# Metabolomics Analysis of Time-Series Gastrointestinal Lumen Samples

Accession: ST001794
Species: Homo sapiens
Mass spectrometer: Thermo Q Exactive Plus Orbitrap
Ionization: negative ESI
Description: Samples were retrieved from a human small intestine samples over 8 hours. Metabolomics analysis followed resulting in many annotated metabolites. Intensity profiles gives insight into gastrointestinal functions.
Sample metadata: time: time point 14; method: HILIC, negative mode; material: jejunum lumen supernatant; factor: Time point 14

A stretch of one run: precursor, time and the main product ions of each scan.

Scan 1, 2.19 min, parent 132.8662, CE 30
61.2483:14 66.6685:16 111.3754:16 132.8661:999

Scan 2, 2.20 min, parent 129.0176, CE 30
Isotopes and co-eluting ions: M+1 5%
50.0214:120 85.0277:999

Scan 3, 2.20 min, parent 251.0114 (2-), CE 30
79.9557:999 203.5215:231 204.0230:31 211.0327:836 211.5340:124 251.0113:606 342.1096:115 421.0597:44 422.0667:135

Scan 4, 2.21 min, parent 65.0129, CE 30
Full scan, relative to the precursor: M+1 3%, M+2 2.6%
54.7538:11 65.0129:999

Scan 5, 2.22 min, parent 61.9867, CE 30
61.9867:999

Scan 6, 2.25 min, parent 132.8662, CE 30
50.9339:17 69.4013:19 74.2772:16 74.6357:17 80.2553:17 104.5317:20 130.8016:22 132.8661:999

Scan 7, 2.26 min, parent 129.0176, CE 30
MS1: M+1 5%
50.1804:187 60.0069:181 85.0279:999

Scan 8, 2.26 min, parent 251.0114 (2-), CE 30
61.9867:301 79.9557:999 151.0386:32 203.5207:212 211.0327:649 211.5351:48 251.0114:705 342.1086:106 422.0660:169

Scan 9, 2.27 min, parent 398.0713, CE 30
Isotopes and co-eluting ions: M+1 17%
61.9867:584 135.0437:92 161.0223:430 335.0768:999

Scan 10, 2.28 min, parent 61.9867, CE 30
61.9867:999

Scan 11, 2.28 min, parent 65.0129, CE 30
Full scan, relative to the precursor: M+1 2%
62.8646:11 65.0129:999

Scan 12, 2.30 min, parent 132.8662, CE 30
69.7524:18 90.7667:19 115.2538:17 132.8661:999

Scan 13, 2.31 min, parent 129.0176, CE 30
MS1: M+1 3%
52.5355:156 53.1055:163 78.6792:150 85.0278:999 98.7319:170 119.0564:165

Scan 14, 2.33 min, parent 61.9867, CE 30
61.9867:999

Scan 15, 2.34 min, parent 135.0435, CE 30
99.9241:41 108.9018:34 125.0102:32 135.0436:999

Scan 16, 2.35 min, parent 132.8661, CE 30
65.5179:16 88.3823:14 102.3306:15 132.8661:999

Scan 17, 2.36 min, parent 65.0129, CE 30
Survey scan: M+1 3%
64.0051:29 65.0129:999

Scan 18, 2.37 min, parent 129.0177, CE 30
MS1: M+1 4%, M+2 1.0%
52.7863:161 59.2417:164 59.4769:150 72.2415:170 73.6001:171 85.0280:999 92.9285:191

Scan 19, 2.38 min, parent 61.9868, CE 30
61.9867:999

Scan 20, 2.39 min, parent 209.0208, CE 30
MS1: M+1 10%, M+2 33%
124.0145:452 137.0591:432 165.0540:999 194.8094:432

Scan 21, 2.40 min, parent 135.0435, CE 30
52.9597:24 99.9244:30 135.0434:999

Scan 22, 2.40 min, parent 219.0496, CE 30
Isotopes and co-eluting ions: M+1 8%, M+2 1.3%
68.7408:178 78.7445:128 86.8562:128 120.0801:145 175.0756:156 175.2543:160 201.3264:258 219.0462:999

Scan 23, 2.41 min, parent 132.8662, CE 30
73.0519:15 104.8865:14 122.1526:17 132.8661:999

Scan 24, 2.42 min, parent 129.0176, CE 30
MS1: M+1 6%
85.0280:999 120.1152:435

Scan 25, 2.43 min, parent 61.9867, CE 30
61.9867:999

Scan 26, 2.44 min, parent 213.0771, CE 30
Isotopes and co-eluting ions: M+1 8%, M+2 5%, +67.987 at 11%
63.9608:43 64.9687:123 125.0597:9 141.0652:11 147.0989:60 149.1150:86 169.0491:13 177.9012:18 197.9898:19 213.0767:999

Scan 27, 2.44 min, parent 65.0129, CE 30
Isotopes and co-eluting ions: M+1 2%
64.0052:22 64.9436:13 65.0129:999

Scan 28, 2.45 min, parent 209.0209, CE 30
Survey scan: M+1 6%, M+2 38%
110.0437:559 137.0591:980 165.0536:939 182.7796:712 202.1615:999

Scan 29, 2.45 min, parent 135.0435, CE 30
50.9637:32 84.8700:33 135.0434:999

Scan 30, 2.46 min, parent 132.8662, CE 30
56.8207:15 66.3718:15 83.8115:15 89.0019:13 126.4611:16 132.8661:999

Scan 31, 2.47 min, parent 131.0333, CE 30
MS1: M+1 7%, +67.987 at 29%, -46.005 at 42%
53.9076:93 57.0328:145 57.9355:80 85.0279:999 131.0334:551

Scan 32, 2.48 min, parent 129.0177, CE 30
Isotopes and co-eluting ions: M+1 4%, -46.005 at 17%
54.1736:232 79.0990:281 85.0277:999

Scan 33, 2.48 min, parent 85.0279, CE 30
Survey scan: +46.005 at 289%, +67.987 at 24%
70.0881:832 77.0945:999

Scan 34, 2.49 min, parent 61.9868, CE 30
61.9867:999

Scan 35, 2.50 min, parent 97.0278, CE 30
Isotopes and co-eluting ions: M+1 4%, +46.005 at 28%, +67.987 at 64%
50.4122:758 59.8809:744 60.5230:921 64.3995:817 73.3154:756 77.2815:912 78.9574:999 79.9556:971

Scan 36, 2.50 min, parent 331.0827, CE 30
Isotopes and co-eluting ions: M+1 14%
81.0330:33 97.0278:21 99.0434:22 143.0333:74 161.0435:70 187.0402:67 301.0720:36 331.0829:999

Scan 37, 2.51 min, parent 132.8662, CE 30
101.7512:13 127.2014:13 132.8661:999

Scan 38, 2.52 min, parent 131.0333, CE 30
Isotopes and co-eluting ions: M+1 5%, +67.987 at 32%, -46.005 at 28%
57.0330:179 85.0278:999 131.0333:326

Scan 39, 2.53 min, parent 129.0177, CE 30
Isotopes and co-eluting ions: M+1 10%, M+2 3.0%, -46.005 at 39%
54.4956:295 73.8583:230 85.0280:999

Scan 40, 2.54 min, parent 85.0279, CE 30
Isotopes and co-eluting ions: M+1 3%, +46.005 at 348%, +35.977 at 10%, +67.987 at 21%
68.5640:999

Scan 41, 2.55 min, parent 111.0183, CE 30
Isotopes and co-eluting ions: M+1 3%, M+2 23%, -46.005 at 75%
50.6503:172 57.7048:209 90.5048:176 107.6217:177 111.0186:999

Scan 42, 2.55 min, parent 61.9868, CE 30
61.9868:999

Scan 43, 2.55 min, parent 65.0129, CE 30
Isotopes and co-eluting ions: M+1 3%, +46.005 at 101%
57.1620:10 65.0129:999

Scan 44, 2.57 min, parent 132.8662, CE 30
52.9986:14 88.2011:18 91.9254:20 132.8661:999

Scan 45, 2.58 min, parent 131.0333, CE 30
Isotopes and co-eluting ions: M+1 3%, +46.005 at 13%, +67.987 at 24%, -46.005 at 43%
53.5095:235 59.4684:263 64.2702:216 83.4780:231 85.0282:999 131.0340:257

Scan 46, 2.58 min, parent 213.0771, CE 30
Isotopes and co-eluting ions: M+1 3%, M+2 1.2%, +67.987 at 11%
63.9608:52 64.9687:127 92.0489:10 136.0421:12 147.0989:34 149.1147:89 157.0148:11 177.9009:28 197.9897:42 213.0768:999

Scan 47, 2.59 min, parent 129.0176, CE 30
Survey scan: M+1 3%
67.5405:500 68.0562:431 69.5096:475 78.7692:433 85.0278:999 105.7147:507 110.9490:458 123.3331:481

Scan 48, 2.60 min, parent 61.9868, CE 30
61.9867:999

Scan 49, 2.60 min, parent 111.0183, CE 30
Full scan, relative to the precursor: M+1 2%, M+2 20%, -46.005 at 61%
76.8039:211 111.0186:999

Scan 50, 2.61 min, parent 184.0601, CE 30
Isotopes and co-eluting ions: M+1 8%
84.0437:52 112.0752:999 140.0702:116 184.0592:247

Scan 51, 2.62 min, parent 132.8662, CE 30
132.8662:999

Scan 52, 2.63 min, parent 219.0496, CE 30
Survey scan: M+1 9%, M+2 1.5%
65.9542:98 173.0438:386 175.0393:114 199.0408:171 204.0427:129 219.0465:999

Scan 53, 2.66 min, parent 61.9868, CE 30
61.9867:999

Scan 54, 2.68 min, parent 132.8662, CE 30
50.0517:16 102.0871:16 132.8662:999

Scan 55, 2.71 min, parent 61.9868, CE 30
61.9867:999

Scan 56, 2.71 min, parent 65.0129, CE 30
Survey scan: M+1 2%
64.0051:42 65.0129:999

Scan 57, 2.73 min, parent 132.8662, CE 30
62.8963:16 78.5430:17 132.8661:999

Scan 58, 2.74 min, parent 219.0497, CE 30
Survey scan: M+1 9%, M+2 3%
54.1368:447 64.1399:446 72.2882:447 107.2891:577 201.3219:999 208.7504:552 210.7646:446 219.0461:679

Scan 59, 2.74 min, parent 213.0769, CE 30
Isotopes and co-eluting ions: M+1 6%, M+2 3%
63.9609:40 64.9687:103 125.0589:10 134.0376:9 142.0031:11 147.0995:37 149.1150:76 169.0501:9 197.9911:16 213.0766:999

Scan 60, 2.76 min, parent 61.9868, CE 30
61.9867:999

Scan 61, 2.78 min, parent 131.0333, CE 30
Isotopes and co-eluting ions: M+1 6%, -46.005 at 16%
55.9114:59 87.0116:60 87.0435:999 131.0332:146

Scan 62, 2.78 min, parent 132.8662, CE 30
55.4354:18 62.2017:17 63.2497:19 63.4098:15 95.3694:17 132.8662:999

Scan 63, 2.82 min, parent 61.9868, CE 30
61.9868:999

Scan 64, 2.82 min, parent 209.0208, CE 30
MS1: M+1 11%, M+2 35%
53.0816:131 105.0352:147 123.0430:196 151.0378:140 165.0540:999 201.2075:129

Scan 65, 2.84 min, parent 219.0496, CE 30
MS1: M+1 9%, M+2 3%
50.9695:195 90.9473:209 93.0332:219 176.2133:240 199.0408:999 202.2594:390 219.0467:832

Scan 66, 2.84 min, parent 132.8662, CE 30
70.8611:17 122.6990:15 124.6654:17 132.8661:999

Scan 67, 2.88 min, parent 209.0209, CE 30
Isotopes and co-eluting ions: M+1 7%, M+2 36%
123.0438:361 165.0543:999 170.1435:96

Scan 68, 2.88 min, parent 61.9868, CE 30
61.9868:999

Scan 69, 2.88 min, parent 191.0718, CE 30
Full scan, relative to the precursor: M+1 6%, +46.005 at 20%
59.0122:22 71.0121:21 85.0279:32 87.0071:22 101.0398:74 111.0075:42 115.9189:50 117.0348:666 173.0614:27 191.0718:999

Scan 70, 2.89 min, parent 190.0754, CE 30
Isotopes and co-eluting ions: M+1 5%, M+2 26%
71.0121:23 100.0435:62 116.0384:608 190.0753:999

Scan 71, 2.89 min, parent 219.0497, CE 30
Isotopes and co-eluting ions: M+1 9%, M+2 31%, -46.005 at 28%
175.0381:665 175.0750:999 219.0461:954

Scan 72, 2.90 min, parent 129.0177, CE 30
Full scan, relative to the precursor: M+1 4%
54.6709:190 75.1238:216 85.0280:999 88.4557:220 95.9664:182 117.5827:201

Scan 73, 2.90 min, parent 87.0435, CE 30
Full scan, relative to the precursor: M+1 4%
61.0797:62 65.0327:61 68.0368:74 69.0827:59 71.8886:77 87.0434:999

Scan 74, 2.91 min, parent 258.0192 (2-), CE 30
79.9557:999 190.0751:46 210.5287:818 211.0302:103 218.0404:307 258.0190:613 407.0786:49 421.0571:65 435.0752:109 436.0800:61

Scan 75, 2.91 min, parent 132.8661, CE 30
53.5519:17 99.7700:14 132.8661:999

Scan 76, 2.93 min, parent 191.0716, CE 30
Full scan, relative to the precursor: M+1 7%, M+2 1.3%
101.0399:62 117.0347:601 191.0717:999

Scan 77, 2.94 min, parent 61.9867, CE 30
61.9868:999

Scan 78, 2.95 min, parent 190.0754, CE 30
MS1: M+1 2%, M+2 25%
71.0121:22 100.0435:60 116.0384:618 117.0347:27 190.0753:999

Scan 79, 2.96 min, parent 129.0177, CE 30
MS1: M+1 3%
76.2435:208 85.0277:999 88.6595:209 103.0548:234 120.4735:221

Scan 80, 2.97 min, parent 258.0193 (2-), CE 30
79.9557:999 210.5288:824 211.0304:100 218.0406:367 218.5426:30 258.0191:736 356.1264:52 421.0567:69 435.0753:127 436.0809:74

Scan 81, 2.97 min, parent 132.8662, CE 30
66.9650:15 132.8662:999

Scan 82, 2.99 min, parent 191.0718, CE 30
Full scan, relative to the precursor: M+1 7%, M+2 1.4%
59.0124:19 71.0122:20 101.0398:57 115.9194:23 117.0348:599 191.0717:999

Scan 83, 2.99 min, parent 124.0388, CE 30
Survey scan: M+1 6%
56.9394:16 96.0439:57 109.0152:319 114.9798:20 124.0387:999

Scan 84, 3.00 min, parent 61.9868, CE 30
61.9867:999

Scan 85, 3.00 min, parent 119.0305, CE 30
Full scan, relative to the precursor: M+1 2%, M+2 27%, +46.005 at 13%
55.0173:54 63.0042:289 119.0304:999

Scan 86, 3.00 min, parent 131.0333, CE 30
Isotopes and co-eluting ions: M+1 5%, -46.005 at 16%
50.3152:76 53.6867:74 73.1386:93 87.0434:999 95.6891:84 109.8927:79 127.7188:98 131.0337:106

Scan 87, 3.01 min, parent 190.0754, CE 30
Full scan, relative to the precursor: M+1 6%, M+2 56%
57.9965:22 100.0442:29 101.9508:22 116.0384:518 190.0753:999

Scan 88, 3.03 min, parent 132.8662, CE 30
59.0712:13 82.9465:18 132.8661:999

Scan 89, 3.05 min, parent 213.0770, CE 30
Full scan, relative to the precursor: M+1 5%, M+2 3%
63.9608:50 64.9687:119 81.9530:9 142.0033:11 147.0996:35 149.1146:90 167.8351:9 177.9012:16 197.9907:72 213.0767:999

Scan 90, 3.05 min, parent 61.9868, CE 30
61.9868:999

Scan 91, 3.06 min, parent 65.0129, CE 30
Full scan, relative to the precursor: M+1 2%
64.0052:20 64.9439:17 65.0129:999

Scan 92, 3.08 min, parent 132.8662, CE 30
51.0825:18 102.7055:16 112.7439:17 132.8662:999

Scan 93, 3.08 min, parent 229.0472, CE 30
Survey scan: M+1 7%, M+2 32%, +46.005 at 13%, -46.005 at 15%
88.0391:922 88.8999:863 167.0686:942 185.0813:999

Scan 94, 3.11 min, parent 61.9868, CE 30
61.9868:999

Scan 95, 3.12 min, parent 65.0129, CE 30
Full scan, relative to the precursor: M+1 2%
54.4926:11 54.7997:10 65.0129:999

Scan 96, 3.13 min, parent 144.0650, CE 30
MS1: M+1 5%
81.0673:193 83.8881:206 88.0387:999 91.9180:230 115.9191:492

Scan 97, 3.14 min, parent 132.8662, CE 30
51.0215:15 51.9762:16 61.9915:16 79.9602:17 132.8661:999

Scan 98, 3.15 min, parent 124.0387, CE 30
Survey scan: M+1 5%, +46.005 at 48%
50.0688:38 96.0439:56 100.1016:36 109.0153:216 124.0388:999

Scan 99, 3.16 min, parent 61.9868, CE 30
61.9868:999

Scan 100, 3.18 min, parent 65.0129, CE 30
64.0049:13 65.0129:999

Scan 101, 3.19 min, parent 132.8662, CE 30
77.0524:21 85.0378:18 115.9195:23 132.8661:999

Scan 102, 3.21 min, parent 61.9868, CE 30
61.9868:999

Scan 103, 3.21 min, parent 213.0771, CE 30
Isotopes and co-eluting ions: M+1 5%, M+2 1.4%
63.9608:54 64.9686:134 95.0362:12 142.0028:12 147.0994:23 149.1148:68 157.0148:11 177.9012:13 197.9892:12 213.0768:999

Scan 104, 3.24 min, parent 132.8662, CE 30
63.8212:18 86.2994:22 132.8660:999

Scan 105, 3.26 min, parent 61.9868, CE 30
61.9868:999

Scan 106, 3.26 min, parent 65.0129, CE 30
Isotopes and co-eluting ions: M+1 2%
64.0050:17 64.9443:10 65.0129:999 65.0613:10

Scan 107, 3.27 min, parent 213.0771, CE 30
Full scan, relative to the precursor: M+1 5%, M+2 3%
63.9609:54 64.9688:121 93.0520:12 141.0000:16 142.0031:12 147.0993:59 149.1153:94 177.9016:20 197.9905:43 213.0768:999

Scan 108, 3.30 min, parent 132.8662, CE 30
70.9629:22 77.3011:24 132.8662:999

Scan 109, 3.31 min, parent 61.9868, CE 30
61.9867:999

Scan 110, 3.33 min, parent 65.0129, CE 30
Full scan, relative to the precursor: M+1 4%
64.0052:14 65.0129:999

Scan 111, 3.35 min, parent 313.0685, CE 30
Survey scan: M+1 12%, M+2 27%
66.4805:836 67.8679:857 75.5175:777 83.4763:837 89.2976:797 102.2245:999 117.0029:957

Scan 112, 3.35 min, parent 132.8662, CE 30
57.1495:20 58.9016:19 132.8661:999

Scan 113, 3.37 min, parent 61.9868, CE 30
61.9867:999

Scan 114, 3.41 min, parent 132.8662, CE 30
50.2045:23 53.0347:23 62.5331:22 92.9693:23 113.5219:26 132.8661:999

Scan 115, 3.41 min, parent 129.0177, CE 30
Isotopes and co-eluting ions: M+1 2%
59.0350:322 59.6604:257 74.5724:276 85.0281:999

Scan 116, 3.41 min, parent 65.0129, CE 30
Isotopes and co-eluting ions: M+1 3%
64.0051:40 65.0129:999

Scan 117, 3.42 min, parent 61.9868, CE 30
61.9868:999

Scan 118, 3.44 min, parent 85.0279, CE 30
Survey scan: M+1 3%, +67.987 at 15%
58.4261:244 66.8539:249 74.9235:251 78.1425:254 85.0279:999
